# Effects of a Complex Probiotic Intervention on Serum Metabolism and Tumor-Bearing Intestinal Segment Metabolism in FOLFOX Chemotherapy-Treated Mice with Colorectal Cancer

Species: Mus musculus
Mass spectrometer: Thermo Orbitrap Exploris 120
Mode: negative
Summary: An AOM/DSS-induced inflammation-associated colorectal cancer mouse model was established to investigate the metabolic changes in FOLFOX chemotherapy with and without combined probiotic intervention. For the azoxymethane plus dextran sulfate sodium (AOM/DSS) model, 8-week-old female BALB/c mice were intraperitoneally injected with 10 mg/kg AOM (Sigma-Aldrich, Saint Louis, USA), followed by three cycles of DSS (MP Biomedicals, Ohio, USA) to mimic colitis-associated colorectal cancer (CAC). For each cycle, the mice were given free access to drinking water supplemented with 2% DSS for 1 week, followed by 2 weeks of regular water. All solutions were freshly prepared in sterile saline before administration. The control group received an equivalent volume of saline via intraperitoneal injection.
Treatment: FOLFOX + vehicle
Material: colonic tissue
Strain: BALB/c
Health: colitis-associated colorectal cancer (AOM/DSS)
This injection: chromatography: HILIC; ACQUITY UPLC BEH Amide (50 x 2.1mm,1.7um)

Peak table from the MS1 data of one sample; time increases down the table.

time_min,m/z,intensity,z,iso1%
3.12,679.741,1.3e5,2,52
3.13,448.845,1.1e6,1,8
3.13,546.822,4.9e5,1,11
3.13,492.834,4.8e5,-,-
3.13,628.768,4.0e5,-,-
3.13,728.728,2.1e5,-,-
3.13,494.833,1.9e5,-,-
3.14,432.814,7.6e5,1,7
3.14,530.791,5.0e5,1,8
3.14,292.827,1.6e5,-,-
3.14,125.900,1.6e5,-,-
3.14,631.743,1.4e5,-,-
3.14,532.769,1.4e5,1,38
3.14,729.720,1.3e5,-,-
3.15,171.066,7.4e5,-,-
3.15,304.114,7.3e5,-,-
3.15,394.858,4.2e5,-,-
3.15,181.014,2.0e5,-,-
3.15,396.837,1.3e5,-,-
3.16,334.837,1.3e6,1,5
3.16,236.860,1.3e6,1,3
3.16,252.892,1.1e6,1,5
3.16,175.072,4.5e5,-,-
3.16,296.882,3.1e5,-,-
3.16,103.003,2.4e5,-,-
3.16,396.856,1.5e5,-,-
3.16,142.025,1.3e5,-,-
3.17,215.103,2.9e5,-,-
3.17,117.954,1.7e5,-,-
3.18,227.066,3.5e5,-,-
3.18,493.830,2.7e5,-,-
3.18,591.808,2.5e5,-,-
3.18,292.060,1.6e5,-,-
3.20,395.853,3.2e5,-,-
3.20,572.859,2.5e5,-,-
3.20,161.944,1.9e5,-,-
3.20,451.820,1.6e5,-,-
3.20,670.836,1.5e5,1,20
3.21,165.040,4.0e5,-,-
3.21,353.843,2.8e5,-,-
3.21,191.056,2.3e5,-,-
3.21,156.005,1.7e5,-,-
3.22,205.082,1.2e6,-,-
3.22,159.965,7.6e5,-,-
3.22,515.101,3.3e5,-,-
3.22,182.031,3.3e5,-,-
3.22,135.023,2.8e5,-,-
3.23,185.093,1.1e6,-,-
3.23,163.024,2.6e5,-,-
3.23,297.876,1.5e5,-,-
3.24,162.939,1.0e6,-,-
3.24,193.985,4.1e5,-,-
3.24,474.882,3.7e5,-,-
3.24,165.019,2.8e5,1,10
3.24,264.040,2.6e5,-,-
3.24,432.871,2.3e5,-,-
3.24,490.913,2.1e5,-,-
3.24,530.848,1.5e5,-,-
3.24,416.840,1.5e5,-,-
3.25,199.035,9.5e5,-,-
3.25,128.035,9.4e5,-,-
3.25,294.028,8.1e5,1,10
3.25,278.928,8.0e5,-,-
3.25,376.905,6.1e5,-,-
3.25,236.918,3.7e5,-,-
3.25,246.013,2.6e5,-,-
3.25,392.936,2.2e5,-,-
3.25,220.886,1.9e5,-,-
3.25,243.038,1.9e5,-,-
3.25,379.879,1.8e5,-,-
3.25,294.959,1.3e5,-,-
3.27,254.015,6.8e5,-,-
3.27,360.931,5.1e5,-,-
3.27,230.039,3.1e5,-,-
3.27,318.921,3.1e5,-,-
3.27,236.004,3.0e5,-,-
3.27,458.908,3.0e5,-,-
3.27,376.962,2.4e5,-,-
3.27,416.897,2.1e5,-,-
3.27,474.939,2.0e5,-,-
3.27,135.970,1.8e5,-,-
3.27,556.885,1.8e5,-,-
3.27,378.103,1.3e5,-,-
3.28,262.954,8.7e5,-,-
3.28,426.960,8.5e5,-,-
3.28,108.012,7.9e5,-,-
3.28,442.991,6.8e5,-,-
3.28,360.988,6.4e5,-,-
3.28,123.902,3.3e5,-,-
3.28,220.944,2.4e5,-,-
3.28,532.924,2.0e5,-,-
3.28,238.993,1.5e5,-,-
3.29,101.980,2.7e5,-,-
3.29,434.947,2.7e5,-,-
3.29,130.051,1.6e5,-,-
3.30,173.017,1.3e6,-,-
3.30,604.017,1.1e6,-,-
3.30,686.020,1.0e6,-,-
3.30,374.041,7.4e5,-,-
3.30,659.949,4.6e5,-,-
3.30,161.056,3.1e5,-,-
3.31,614.984,1.6e6,-,-
3.31,844.960,1.6e6,-,-
3.31,580.056,1.6e6,-,-
3.31,926.964,1.5e6,-,-
3.31,696.987,1.5e6,-,-
3.31,721.957,1.2e6,-,-
3.31,545.970,1.2e6,-,-
3.31,606.968,1.2e6,-,-
3.31,750.978,1.2e6,-,-
3.31,402.998,1.1e6,-,-
3.31,594.987,1.1e6,-,-
3.31,639.954,1.0e6,-,-
3.31,778.990,1.0e6,1,56
3.31,175.072,9.2e5,-,-
3.31,647.970,9.2e5,-,-
3.31,485.001,8.4e5,-,-
3.31,662.059,8.4e5,-,-
3.31,803.959,8.3e5,1,53
3.31,791.979,8.3e5,2,63
3.31,688.971,8.2e5,-,-
3.31,950.924,7.6e5,-,-
3.31,1008.967,7.2e5,-,-
3.31,669.476,7.1e5,2,48
3.31,774.938,7.1e5,-,-
3.31,553.985,7.1e5,2,43
3.31,815.940,7.0e5,-,-
3.31,885.961,6.8e5,-,-
3.31,628.475,6.7e5,2,44
3.31,635.990,6.4e5,-,-
3.31,856.941,6.4e5,-,-
3.31,700.952,6.3e5,-,-
3.31,320.996,6.3e5,-,-
3.31,616.495,6.1e5,-,-
3.31,710.478,6.0e5,-,-
3.31,884.954,5.8e5,-,-
3.31,729.973,5.8e5,-,-
3.31,657.496,5.4e5,-,-
3.31,733.937,5.2e5,-,-
3.31,802.951,5.2e5,-,-
3.31,868.923,5.2e5,-,-
3.31,832.981,5.1e5,-,-
3.31,751.479,5.1e5,-,-
3.31,587.473,5.0e5,-,-
3.31,122.022,5.0e5,-,-
3.31,822.979,4.6e5,-,-
3.31,763.459,4.3e5,2,105
3.31,741.952,4.2e5,-,-
3.31,512.984,4.2e5,-,-
3.31,1090.970,4.0e5,-,-
3.31,966.957,4.0e5,-,-
3.31,904.981,4.0e5,-,-
3.31,209.003,3.9e5,-,-
3.31,575.493,3.9e5,-,-
3.31,73.000,3.8e5,-,-
3.31,698.497,3.8e5,-,-
3.31,681.457,3.7e5,2,76
3.31,816.930,3.7e5,-,-
3.31,1032.930,3.5e5,-,-
3.31,722.459,3.3e5,-,-
3.31,648.472,3.2e5,-,-
3.31,155.032,3.0e5,-,-
3.31,546.472,2.9e5,-,-
3.31,827.921,2.8e5,-,-
3.31,640.455,2.8e5,-,-
3.31,658.972,2.8e5,-,-
3.31,472.002,2.7e5,-,-
3.31,909.924,2.5e5,-,-
3.31,689.473,2.4e5,-,-
3.31,607.469,2.3e5,-,-
3.31,649.007,2.3e5,-,-
3.31,740.973,2.1e5,-,-
3.31,636.491,2.0e5,-,-
3.32,797.038,1.6e6,-,-
3.32,892.048,1.4e6,-,-
3.32,373.009,1.3e6,-,-
3.32,697.995,1.3e6,-,-
3.32,745.500,1.1e6,-,-
3.32,291.006,1.1e6,-,-
3.32,704.498,1.1e6,-,-
3.32,985.005,1.0e6,-,-
3.32,533.989,8.5e5,-,-
3.32,455.012,7.9e5,-,-
3.32,974.051,7.7e5,-,-
3.32,860.992,6.9e5,-,-
3.32,580.504,6.6e5,-,-
3.32,786.501,6.6e5,-,-
3.32,171.027,6.0e5,-,-
3.32,389.999,5.8e5,-,-
3.32,70.337,5.8e5,-,-
3.32,674.489,5.6e5,-,-
3.32,692.517,5.6e5,-,-
3.32,553.009,5.3e5,-,-
3.32,798.482,4.8e5,2,59
3.32,567.004,4.6e5,-,-
3.32,675.479,4.5e5,2,41
3.32,595.490,3.7e5,-,-
3.32,880.486,3.7e5,-,-
3.32,804.460,3.6e5,2,122
3.32,116.972,3.4e5,-,-
3.32,810.464,3.4e5,-,-
3.32,82.004,3.0e5,-,-
3.32,892.468,2.9e5,-,-
3.32,225.993,2.8e5,-,-
3.32,337.235,2.6e5,-,-
3.32,739.499,2.5e5,-,-
3.32,673.026,2.3e5,-,-
3.32,363.250,1.7e5,-,-
3.33,564.037,1.5e6,-,-
3.33,562.057,1.5e6,-,-
3.33,364.058,1.4e6,-,-
3.33,234.046,1.4e6,-,-
3.33,446.061,1.2e6,-,-
3.33,663.497,1.1e6,-,-
3.33,152.044,9.9e5,-,-
3.33,282.056,8.3e5,-,-
3.33,482.034,7.8e5,-,-
3.33,757.480,7.7e5,-,-
3.33,622.496,7.4e5,-,-
3.33,528.064,6.6e5,-,-
3.33,621.506,6.4e5,-,-
3.33,834.008,6.1e5,-,-
3.33,668.021,6.0e5,-,-
3.33,229.079,6.0e5,-,-
3.33,750.024,5.9e5,-,-
3.33,716.480,5.8e5,-,-
3.33,916.008,5.6e5,-,-
3.33,752.005,5.3e5,-,-
3.33,1080.015,4.8e5,-,-
3.33,839.483,4.8e5,-,-
3.33,651.517,4.7e5,-,-
3.33,592.486,4.2e5,-,-
3.33,663.998,3.4e5,-,-
3.33,539.503,3.0e5,-,-
3.33,352.211,2.8e5,-,-
3.33,581.494,2.7e5,-,-
3.33,504.015,2.7e5,-,-
3.33,622.997,2.4e5,-,-
3.33,730.020,2.3e5,-,-
3.33,734.020,2.2e5,-,-
3.33,124.001,1.6e5,-,-
3.34,259.090,1.4e6,-,-
3.34,187.108,1.3e6,-,-
3.34,119.016,1.2e6,-,-
3.34,179.037,1.1e6,-,-
3.34,213.016,7.4e5,-,-
3.34,233.086,6.3e5,-,-
3.34,232.093,5.5e5,-,-
3.34,586.018,4.1e5,-,-
3.34,633.487,4.1e5,-,-
3.34,166.983,3.9e5,-,-
3.34,255.109,3.7e5,-,-
3.34,670.001,3.6e5,-,-
3.34,177.040,3.3e5,-,-
3.34,400.031,3.0e5,-,-
3.34,159.029,2.6e5,-,-
3.34,812.023,2.2e5,-,-
3.34,769.462,2.2e5,-,-
3.34,686.469,2.1e5,-,-
3.34,138.987,1.5e5,-,-
3.36,172.957,1.5e6,-,-
3.36,87.008,1.2e6,-,-
3.36,155.001,1.1e6,-,-
3.36,154.947,1.1e6,-,-
3.36,173.008,8.7e5,-,-
3.36,281.107,7.3e5,-,-
3.36,182.031,7.1e5,-,-
3.36,190.035,5.1e5,-,-
3.36,171.077,3.7e5,-,-
3.36,634.476,3.5e5,-,-
3.36,94.980,3.3e5,-,-
3.36,551.484,2.6e5,-,-
3.36,687.459,2.2e5,-,-
3.36,728.461,2.0e5,-,-
3.36,111.008,2.0e5,-,-
3.36,102.019,2.0e5,-,-
3.36,193.034,1.9e5,-,-
3.36,222.035,1.4e5,-,-
3.37,165.040,1.3e6,-,-
3.37,191.067,1.2e6,-,-
3.37,191.019,1.1e6,-,-
3.37,155.020,8.6e5,-,-
3.37,75.008,8.0e5,-,-
3.37,154.036,4.5e5,-,-
3.37,692.936,4.0e5,-,-
3.37,116.928,3.7e5,-,-
3.37,158.043,2.7e5,-,-
3.37,233.029,2.4e5,-,-
3.37,599.454,2.4e5,-,-
3.37,845.962,2.0e5,-,-
3.37,135.029,1.9e5,-,-
3.37,593.475,1.9e5,-,-
3.38,131.034,8.4e5,-,-
3.38,112.985,2.4e5,-,-
3.38,566.468,2.3e5,-,-
3.38,141.034,2.1e5,-,-
3.38,587.974,1.7e5,-,-
3.38,619.451,1.4e5,-,-
3.39,131.046,1.2e6,-,-
3.39,220.118,9.9e5,-,-
3.39,786.919,5.1e5,1,27
3.39,146.082,3.0e5,-,-
3.39,671.931,2.8e5,-,-
3.39,810.881,2.0e5,-,-
3.39,757.899,2.0e5,-,-
3.39,892.884,1.7e5,-,-
3.40,532.981,1.4e6,-,-
3.40,504.969,5.5e5,-,-
3.40,720.949,3.9e5,-,-
3.40,728.878,2.8e5,-,-
3.40,599.957,1.9e5,-,-
3.40,634.894,1.5e5,-,-
3.40,611.434,1.4e5,-,-
3.40,100.009,1.3e5,-,-
3.41,557.951,6.4e5,-,-
3.41,704.917,5.8e5,1,18
3.41,618.949,5.4e5,-,-
3.41,630.929,3.1e5,-,-
3.41,100.985,1.8e5,-,-
3.41,233.004,1.5e5,-,-
3.41,463.968,1.3e5,-,-
3.42,450.978,1.4e6,1,12
3.42,565.966,7.2e5,-,-
3.42,651.935,4.3e5,-,-
3.42,569.931,3.8e5,2,36
3.42,724.914,1.7e5,-,-
3.42,716.897,1.4e5,-,-
3.43,598.952,1.3e6,-,-
3.43,121.029,7.9e5,-,-
3.43,524.965,5.2e5,-,-
3.43,536.946,3.5e5,-,-
3.43,227.066,3.5e5,-,-
3.43,249.996,2.5e5,-,-
3.43,745.917,2.2e5,2,45
3.43,202.083,1.9e5,-,-
3.43,826.912,1.7e5,-,-
3.43,642.910,1.5e5,-,-
3.44,286.973,6.1e5,-,-
3.44,239.076,4.9e5,-,-
3.44,610.933,4.9e5,-,-
3.44,638.945,4.7e5,-,-
3.44,577.947,4.4e5,-,-
3.44,142.995,3.4e5,-,-
3.44,663.915,2.6e5,-,-
3.44,495.944,2.0e5,-,-
3.44,232.093,1.9e5,-,-
3.44,558.452,1.9e5,-,-
3.44,241.093,1.9e5,-,-
3.44,675.896,1.9e5,-,-
3.44,475.948,1.7e5,-,-
3.44,646.875,1.7e5,-,-
3.44,662.906,1.5e5,-,-
3.44,517.451,1.4e5,-,-
3.44,683.910,1.4e5,-,-
3.44,507.925,1.3e5,-,-
3.45,156.027,1.3e6,-,-
3.45,368.975,1.1e6,1,8
3.45,516.950,9.4e5,-,-
3.45,622.914,4.9e5,-,-
3.45,434.947,4.9e5,-,-
3.45,101.980,4.5e5,-,-
3.45,204.970,3.7e5,-,-
3.45,589.928,3.0e5,-,-
3.45,528.930,3.0e5,-,-
3.45,352.944,2.9e5,-,-
3.45,320.033,2.5e5,-,-
3.45,238.030,2.4e5,-,-
3.45,402.035,2.4e5,-,-
3.45,548.927,2.4e5,-,-
3.45,540.911,2.3e5,-,-
3.45,483.964,2.2e5,2,41
3.45,581.912,2.2e5,-,-
3.45,556.942,2.1e5,-,-
3.45,360.025,1.8e5,-,-
3.45,744.909,1.7e5,-,-
3.45,145.970,1.6e5,-,-
3.45,270.941,1.3e5,-,-
3.47,161.056,7.6e5,-,-
3.47,696.929,1.6e5,-,-
3.47,524.937,1.3e5,-,-
3.48,194.905,2.3e5,-,-
3.48,606.939,1.9e5,-,-
3.48,246.033,1.8e5,-,-
3.48,553.958,1.6e5,-,-
3.48,565.938,1.6e5,-,-
3.49,548.955,2.4e5,-,-
3.49,495.964,1.7e5,-,-
3.49,429.992,1.6e5,-,-
3.49,594.959,1.4e5,-,-
3.49,164.038,1.3e5,-,-
3.49,242.114,1.3e5,-,-
3.50,105.037,6.8e5,-,-
3.50,426.960,3.4e5,-,-
3.50,218.077,3.1e5,-,-
3.50,344.957,2.8e5,-,-
3.50,466.952,2.0e5,-,-
3.50,248.998,1.9e5,-,-
3.50,573.954,1.6e5,-,-
3.50,614.928,1.5e5,-,-
3.50,384.949,1.4e5,-,-
